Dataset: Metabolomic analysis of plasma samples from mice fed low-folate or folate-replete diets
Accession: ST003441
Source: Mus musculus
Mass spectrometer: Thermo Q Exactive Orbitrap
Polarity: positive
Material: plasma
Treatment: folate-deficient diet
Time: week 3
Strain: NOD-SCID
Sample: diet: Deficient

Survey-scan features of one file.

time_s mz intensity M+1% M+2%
99 87.063 3.2e6 - -
99 468.389 2.2e6 - -
99 556.441 2.2e6 31 -
99 512.416 2.1e6 28 -
99 796.582 2.0e6 52 -
99 794.603 1.9e6 46 -
99 600.468 1.8e6 34 -
99 87.287 1.8e6 - -
99 90.177 1.8e6 - -
99 89.842 1.8e6 - -
99 773.587 1.6e6 60 28
99 92.732 1.4e6 - -
99 688.519 1.4e6 50 -
99 766.572 1.1e6 49 -
100 786.598 1.2e8 47 -
100 789.615 6.3e6 - -
100 87.399 5.6e6 - -
100 734.568 2.9e6 - -
100 84.283 2.9e6 - -
100 704.577 2.2e6 26 -
100 424.363 1.9e6 27 -
100 744.553 1.5e6 - -
100 84.620 1.4e6 - -
100 768.551 1.1e6 48 -
100 363.310 8.6e5 - -
101 701.557 2.4e6 - -
101 310.310 1.4e6 33 -
101 730.537 1.1e6 - -
101 380.337 1.1e6 31 -
101 798.597 1.0e6 63 -
101 746.567 8.8e5 - -
102 282.279 3.2e7 18 2
102 376.259 1.6e7 21 -
102 267.172 8.4e6 17 -
102 263.237 1.8e6 18 -
102 211.109 1.2e6 - -
102 265.252 9.4e5 - -
104 393.286 2.3e7 24 4
104 280.263 1.2e7 20 -
104 762.589 8.9e6 18 -
104 772.583 3.1e6 - -
104 84.508 2.8e6 - -
104 327.008 2.0e6 - -
104 733.555 1.9e6 - -
104 811.665 1.1e6 41 -
104 299.139 9.7e5 - -
105 788.608 2.0e7 - -
105 813.617 9.2e6 38 14
105 703.573 4.6e6 - -
105 329.005 2.6e6 12 28
105 98.984 1.7e6 - -
105 838.627 1.7e6 60 20
105 800.614 1.6e6 - -
105 84.620 1.3e6 - -
105 702.561 1.2e6 - -
106 124.087 1.1e7 - -
106 548.373 3.2e6 34 -
106 735.571 1.2e6 35 -
106 256.263 1.2e6 - -
106 219.195 1.1e6 - -
106 277.201 1.0e6 - -
106 824.614 9.3e5 - -
107 550.387 4.6e6 29 -
107 552.403 3.3e6 - -
107 239.164 1.8e6 - -
107 171.138 1.8e6 - -
107 813.679 1.4e6 78 -
108 568.339 4.0e7 30 7
108 585.270 3.0e6 35 -
108 538.387 2.5e6 32 -
108 790.619 1.7e6 - -
108 527.380 1.4e6 - -
108 89.060 1.1e6 - -
108 801.618 8.9e5 - -
109 546.356 2.0e7 - -
109 280.136 3.5e6 - -
109 125.000 3.5e6 - -
109 185.077 1.3e6 - -
110 426.357 1.7e6 39 -
110 384.295 1.1e6 - -
110 367.269 1.0e6 - -
110 553.406 1.0e6 - -
112 524.371 1.4e8 29 -
112 191.164 7.4e7 10 -
112 115.112 1.8e7 6 -
112 309.227 3.2e6 19 -
112 208.191 2.4e6 - -
112 228.196 2.1e6 24 -
112 156.138 1.9e6 - -
112 526.292 1.8e6 - -
112 100.076 1.4e6 - -
112 520.380 1.2e6 - -
112 508.339 1.2e6 - -
112 101.060 9.0e5 - -
113 522.356 1.0e8 31 -
113 544.340 8.0e7 30 -
113 184.073 2.1e7 - -
113 173.154 4.7e6 12 8
113 542.323 4.4e6 31 -
113 400.341 1.8e6 25 -
113 478.293 1.4e6 - -
113 506.360 1.1e6 - -
113 158.154 1.0e6 - -
114 520.339 2.4e8 27 -
114 547.359 6.2e6 - -
114 510.355 4.0e6 27 -
114 652.410 3.0e6 34 -
114 454.293 2.1e6 28 -
114 696.436 1.8e6 26 -
114 87.175 1.5e6 - -
114 237.148 9.3e5 - -
115 496.339 3.0e8 27 5
115 494.324 1.0e7 28 -
115 518.323 4.0e6 26 -
115 296.131 1.2e6 - -
116 608.385 6.0e6 33 6
116 482.324 2.8e6 26 -
116 295.211 1.8e6 - -
116 502.293 1.8e6 - -
117 564.358 1.2e7 27 6
117 251.185 4.4e6 15 -
117 125.000 3.2e6 - -
118 468.308 1.6e6 - -
118 991.670 1.2e6 - -
118 478.330 1.1e6 - -
118 269.099 1.0e6 - -
120 476.306 4.1e7 23 4
120 149.023 2.5e6 18 -
120 459.280 1.4e6 - -
120 370.295 1.1e6 - -
120 372.310 8.9e5 - -
122 432.280 7.6e7 19 3
122 149.117 1.2e7 7 -
122 415.253 4.0e6 - -
122 131.107 1.9e6 - -
122 237.169 1.6e6 - -
122 183.102 1.2e6 - -
123 343.295 3.9e6 21 -
123 179.128 1.7e6 - -
123 482.360 1.5e6 38 -
124 388.253 1.1e8 17 3
124 371.227 1.3e7 17 -
124 198.185 2.0e6 - -
125 226.180 3.1e7 13 -
125 244.191 1.0e7 13 -
125 152.128 7.0e6 10 -
125 180.175 2.0e6 - -
125 193.143 2.0e6 - -
125 135.095 1.2e6 - -
125 512.335 1.1e6 21 -
125 208.170 1.0e6 - -
127 344.227 1.4e8 15 2
127 327.201 4.4e7 14 2
127 89.060 3.9e7 5 -
127 114.091 1.8e7 8 -
128 135.102 2.8e8 0 1
128 73.065 2.4e7 4 -
128 117.091 1.9e7 5 -
128 136.105 1.8e7 3 -
128 130.086 1.1e7 7 -
128 312.218 2.6e6 - -
128 91.075 9.6e5 - -
129 326.198 1.3e6 - -
130 283.175 1.1e8 13 2
130 300.201 9.9e7 13 -
130 117.091 1.1e7 - -
130 133.086 6.9e6 8 4
130 212.164 4.5e6 - -
130 346.222 2.4e6 22 -
130 230.175 1.1e6 - -
130 380.255 9.3e5 - -
130 314.232 9.1e5 - -
131 239.149 1.9e8 11 1
131 302.196 1.8e8 16 2
131 256.175 2.4e7 10 -
131 248.222 1.1e7 14 -
131 177.112 5.6e6 7 -
131 188.074 3.9e6 - -
131 222.058 2.4e6 - -
131 226.144 2.2e6 - -
131 167.107 2.1e6 - -
131 198.149 1.8e6 - -
131 446.259 1.4e6 - -
131 265.164 1.4e6 - -
131 174.112 1.4e6 - -
131 102.091 1.2e6 - -
131 184.170 1.1e6 - -
131 221.138 8.6e5 - -
132 827.748 6.4e6 129 -
132 833.423 3.0e6 123 -
132 218.102 3.0e6 - -
132 287.232 2.0e6 - -
132 402.232 1.7e6 - -
132 402.212 1.6e6 - -
132 130.050 1.4e6 - -
132 310.201 8.9e5 - -
134 358.207 1.0e6 - -
137 195.123 3.9e7 9 1
137 212.149 1.3e6 - -
138 247.166 2.7e6 - -
142 124.087 5.1e6 7 -
143 246.206 5.7e6 15 -
143 114.091 5.6e6 - -
145 260.185 8.8e5 - -
154 125.071 2.9e6 - -
154 158.081 1.1e6 - -
155 128.071 1.1e6 - -
157 144.982 4.6e6 - -
157 89.060 3.9e6 - -
157 388.254 1.8e6 16 -
157 432.280 1.2e6 20 -
157 226.180 1.1e6 13 -
158 151.096 1.5e7 - -
158 168.123 2.0e6 7 -
158 73.065 1.8e6 - -
158 100.076 1.0e6 - -
159 85.076 1.5e6 - -
159 112.087 9.3e5 - -
162 152.100 1.0e6 - -
163 206.139 1.7e6 10 -
165 144.982 5.0e6 - -
167 194.081 2.8e6 - -
171 202.180 9.3e7 12 1
176 85.076 1.3e6 - -
177 124.059 1.5e6 - -
179 142.086 1.0e6 - -
179 286.176 9.3e5 13 -
181 123.055 3.2e7 7 -
183 288.191 1.8e6 11 -
183 136.039 1.5e6 8 -
185 154.050 2.0e6 8 -
187 246.170 2.3e6 - -
188 95.060 9.5e5 - -
190 153.066 7.4e6 8 -
190 247.108 8.7e5 - -
195 130.086 4.3e6 6 -
196 144.982 7.6e6 - -
196 146.980 3.3e6 - -
196 235.913 1.6e6 - -
198 148.097 1.8e6 7 -
198 170.118 1.1e6 - -
205 166.063 1.1e6 - -
206 216.134 3.6e6 10 -
207 125.071 2.4e6 - -
210 199.108 1.4e6 14 -
212 134.081 6.4e6 6 -
212 116.071 2.5e6 7 -
212 106.086 2.0e6 4 -
214 145.097 1.1e6 - -
216 386.239 9.7e5 - -
218 139.050 6.1e6 - -
218 145.097 1.5e6 6 -
219 185.092 1.4e6 10 -
222 121.040 1.1e7 5 -
222 139.050 6.9e6 7 -
222 128.071 3.4e6 6 -
222 111.044 1.1e6 9 -
223 232.154 7.5e6 13 -
223 100.076 1.1e6 - -
228 150.113 2.4e6 - -
235 125.071 2.5e6 - -
238 85.076 9.0e5 - -
244 134.060 9.6e5 10 -
255 89.060 1.1e6 12 -
256 214.155 1.1e6 13 -
259 114.055 2.3e6 - -
261 85.076 1.6e6 - -
262 139.050 7.3e6 6 -
264 114.055 2.3e6 5 -
267 130.086 1.3e6 - -
272 115.087 3.1e6 5 -
272 130.050 3.0e6 - -
272 290.171 1.2e6 - -
276 210.134 1.3e6 10 -
277 176.092 2.5e7 8 1
277 130.050 4.0e6 7 -
277 220.118 2.8e6 - -
277 130.086 2.1e6 - -
277 89.060 1.3e6 - -
277 187.108 1.1e6 13 -
277 172.133 9.9e5 - -
278 258.170 7.9e6 13 -
280 114.066 3.3e7 3 -
282 218.139 8.6e6 11 -
282 85.076 2.0e6 - -
283 117.085 3.0e7 4 1
283 166.072 1.1e6 9 -
284 125.071 2.7e6 - -
288 144.982 5.9e6 - -
289 226.082 1.2e6 12 -
289 162.076 8.9e5 - -
292 170.081 1.6e6 - -
301 166.086 5.5e7 10 -
301 144.982 6.4e6 - -
301 118.065 1.2e6 - -
301 103.054 8.7e5 - -
302 120.081 4.9e7 8 -
302 176.113 3.1e7 - -
302 175.110 2.5e6 - -
302 128.101 2.2e6 - -
302 229.155 1.2e6 - -
302 111.081 1.1e6 - -
304 129.105 2.9e7 - -
304 358.244 9.1e5 15 -
305 212.095 7.2e7 - -
305 828.416 3.6e6 - -
307 214.091 3.1e6 - -
309 125.071 2.5e6 - -
309 828.750 2.0e6 - -
310 213.098 5.0e6 - -
310 120.102 1.3e6 - -
310 112.050 8.8e5 - -
311 833.424 1.3e6 - -
314 829.084 1.0e6 - -
317 210.124 1.7e6 12 -
319 834.092 1.3e6 - -
320 171.113 2.9e6 - -
321 833.758 1.9e6 - -
321 835.409 1.0e6 75 -
323 144.982 6.4e6 - -
325 112.051 5.6e6 4 8
325 217.118 8.9e5 13 -
327 430.302 8.8e5 24 -
332 86.096 5.0e6 - -
333 130.159 9.6e5 12 -
338 102.066 9.0e5 - -
341 86.096 1.6e7 6 -
341 139.119 9.8e6 - -
346 132.102 3.9e7 8 -
346 86.096 1.8e7 5 -
347 76.076 1.0e6 - -
352 76.076 1.6e6 - -
352 95.060 1.1e6 - -
353 125.071 2.6e6 - -
353 118.086 1.3e6 - -
353 272.160 1.1e6 14 -
354 204.115 1.2e6 - -
357 204.123 1.8e8 10 1
357 202.119 2.0e6 10 83
357 85.028 1.3e6 - -
359 137.046 4.6e6 - -
362 162.076 2.6e6 7 -
364 139.119 1.3e7 - -
364 106.086 5.9e6 5 -
366 118.081 1.0e6 - -
368 130.086 1.0e6 - -
369 86.096 2.0e7 5 -
369 139.119 1.6e7 - -
369 92.110 7.9e6 - -
369 144.982 7.3e6 6 -
369 118.081 1.8e6 - -
369 118.120 1.2e6 - -
369 428.204 1.1e6 22 -
370 307.044 2.4e6 - -
370 150.058 1.6e6 - -
372 118.086 2.7e8 6 -
372 137.046 4.1e7 - -
372 291.070 6.2e6 10 -
373 135.102 9.7e6 - -
373 269.088 5.2e6 9 -
373 235.165 1.3e6 - -
374 118.083 1.6e6 - -
374 118.053 1.1e6 - -
374 119.083 9.7e5 - -
375 198.087 2.2e6 9 -
378 128.071 1.8e6 8 -
378 203.103 1.1e6 - -
379 146.060 3.3e6 - -
379 248.149 2.7e6 - -
379 473.177 1.3e6 24 -
380 362.228 9.3e5 16 -
381 130.050 2.6e6 8 -
381 123.055 1.8e6 8 -
382 812.613 1.3e6 - -
383 150.058 3.7e7 6 5
383 104.053 5.1e6 4 5
383 86.096 3.0e6 - -
383 132.081 2.0e6 12 -
383 243.053 1.0e6 15 -
385 188.071 1.1e8 12 1
385 205.097 5.1e7 12 1
385 156.072 2.3e7 - -
385 133.032 1.9e7 6 4
385 138.049 1.1e7 - -
385 227.079 4.1e6 12 -
385 141.066 3.6e6 7 18
385 159.092 3.0e6 13 -
385 144.081 2.9e6 11 -
385 109.063 2.7e6 - -
385 118.065 2.7e6 11 -
385 123.055 1.9e6 7 -
385 170.060 1.4e6 9 -
385 158.068 1.0e6 - -
385 409.186 9.5e5 27 -
385 155.069 9.3e5 - -
385 102.055 8.9e5 - -
386 146.060 5.7e6 8 -
386 164.092 2.6e6 7 -
387 104.053 4.6e6 5 -
387 112.087 9.3e5 - -
